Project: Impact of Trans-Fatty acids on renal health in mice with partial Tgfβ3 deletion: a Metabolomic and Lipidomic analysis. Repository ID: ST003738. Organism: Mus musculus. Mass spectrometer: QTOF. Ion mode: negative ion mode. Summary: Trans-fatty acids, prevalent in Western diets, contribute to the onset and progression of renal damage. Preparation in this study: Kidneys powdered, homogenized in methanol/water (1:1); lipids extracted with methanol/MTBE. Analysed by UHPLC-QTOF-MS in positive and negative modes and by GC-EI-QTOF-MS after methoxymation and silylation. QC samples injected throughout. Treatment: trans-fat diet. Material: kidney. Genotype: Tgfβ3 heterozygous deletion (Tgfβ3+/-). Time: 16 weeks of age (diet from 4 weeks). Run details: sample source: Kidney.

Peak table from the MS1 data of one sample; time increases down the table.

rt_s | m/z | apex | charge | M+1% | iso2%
264 | 426.103 | 8.7e2 | - | - | -
265 | 403.228 | 1.9e3 | - | - | -
265 | 436.132 | 1.5e3 | - | - | -
265 | 442.167 | 1.2e3 | - | - | -
265 | 355.159 | 1.2e3 | - | - | -
265 | 437.231 | 1.1e3 | - | - | -
265 | 491.245 | 9.8e2 | - | - | -
265 | 418.165 | 8.7e2 | - | - | -
265 | 369.213 | 8.4e2 | - | - | -
266 | 365.210 | 2.3e3 | - | - | -
266 | 460.213 | 1.4e3 | - | - | -
266 | 391.135 | 1.1e3 | - | - | -
266 | 363.214 | 8.8e2 | - | - | -
267 | 384.162 | 1.6e3 | 1 | 28 | -
267 | 463.231 | 1.2e3 | - | - | -
267 | 225.004 | 1.1e3 | - | - | -
267 | 563.091 | 8.8e2 | - | - | -
270 | 151.895 | 1.1e3 | - | - | -
272 | 546.281 | 1.1e3 | - | - | -
272 | 242.979 | 8.5e2 | - | - | -
273 | 188.949 | 9.8e2 | - | - | -
273 | 594.377 | 9.5e2 | - | - | -
274 | 437.268 | 1.5e3 | - | - | -
275 | 248.965 | 1.1e3 | - | - | -
277 | 225.917 | 1.4e3 | - | - | -
279 | 329.249 | 2.1e3 | - | - | -
279 | 180.913 | 1.4e3 | - | - | -
281 | 502.224 | 1.8e3 | - | - | -
283 | 651.104 | 1.4e3 | - | - | -
285 | 262.860 | 8.9e2 | - | - | -
286 | 225.004 | 1.0e3 | - | - | -
289 | 256.953 | 1.6e3 | - | - | -
289 | 451.283 | 9.8e2 | - | - | -
290 | 235.926 | 1.7e3 | - | - | -
290 | 352.869 | 1.1e3 | - | - | -
291 | 180.900 | 1.2e3 | - | - | -
291 | 118.940 | 9.1e2 | - | - | -
292 | 652.102 | 1.1e3 | - | - | -
294 | 152.898 | 1.1e3 | - | - | -
295 | 458.198 | 2.2e3 | 1 | 33 | -
295 | 472.178 | 1.7e3 | 1 | 30 | -
295 | 411.207 | 1.4e3 | - | - | -
295 | 391.224 | 1.0e3 | - | - | -
295 | 625.105 | 9.9e2 | 1 | 61 | -
296 | 443.224 | 2.0e3 | 1 | 40 | -
296 | 427.180 | 1.9e3 | 1 | 37 | -
296 | 349.237 | 1.3e3 | - | - | -
296 | 429.244 | 8.9e2 | - | - | -
297 | 415.227 | 1.8e3 | 1 | 27 | -
297 | 620.232 | 1.3e3 | - | - | -
299 | 492.195 | 2.8e3 | 1 | 34 | 35
299 | 482.166 | 1.3e3 | - | - | -
299 | 570.209 | 1.1e3 | - | - | -
299 | 484.164 | 9.8e2 | - | - | -
300 | 447.270 | 8.6e2 | - | - | -
301 | 473.279 | 2.2e3 | - | - | -
301 | 184.878 | 9.3e2 | - | - | -
303 | 131.897 | 8.4e2 | - | - | -
307 | 441.252 | 8.8e2 | - | - | -
308 | 241.058 | 9.4e2 | - | - | -
309 | 180.917 | 1.4e3 | - | - | -
310 | 138.945 | 8.4e2 | - | - | -
314 | 243.890 | 9.0e2 | - | - | -
315 | 236.953 | 8.4e2 | - | - | -
316 | 210.950 | 2.4e3 | - | - | -
316 | 311.962 | 8.3e2 | - | - | -
317 | 327.034 | 9.7e2 | - | - | -
319 | 262.859 | 9.3e2 | - | - | -
324 | 176.954 | 8.8e2 | - | - | -
326 | 433.966 | 1.2e3 | - | - | -
326 | 221.975 | 9.4e2 | - | - | -
329 | 119.010 | 8.9e2 | - | - | -
331 | 241.059 | 1.0e3 | - | - | -
331 | 325.275 | 9.0e2 | - | - | -
335 | 533.292 | 2.1e3 | 1 | 35 | -
337 | 188.949 | 8.4e2 | - | - | -
340 | 311.961 | 9.7e2 | - | - | -
341 | 248.964 | 1.3e3 | - | - | -
341 | 225.004 | 1.1e3 | - | - | -
350 | 185.884 | 1.2e3 | - | - | -
355 | 156.996 | 9.5e2 | - | - | -
355 | 377.949 | 8.3e2 | - | - | -
357 | 151.894 | 9.6e2 | - | - | -
357 | 365.922 | 8.3e2 | - | - | -
359 | 292.981 | 8.6e2 | - | - | -
359 | 596.393 | 8.4e2 | - | - | -
360 | 281.967 | 1.1e3 | - | - | -
360 | 225.005 | 1.0e3 | - | - | -
362 | 68.996 | 9.3e2 | - | - | -
362 | 176.956 | 8.4e2 | - | - | -
365 | 180.900 | 1.4e3 | - | - | -
367 | 248.081 | 1.2e3 | - | - | -
371 | 577.085 | 1.6e3 | - | - | -
374 | 161.895 | 8.7e2 | - | - | -
375 | 464.164 | 1.1e3 | - | - | -
375 | 393.242 | 8.5e2 | - | - | -
376 | 474.192 | 2.5e3 | 1 | 26 | -
376 | 445.239 | 2.2e3 | 1 | 29 | -
376 | 429.195 | 1.9e3 | 1 | 28 | 45
376 | 417.243 | 1.7e3 | - | - | -
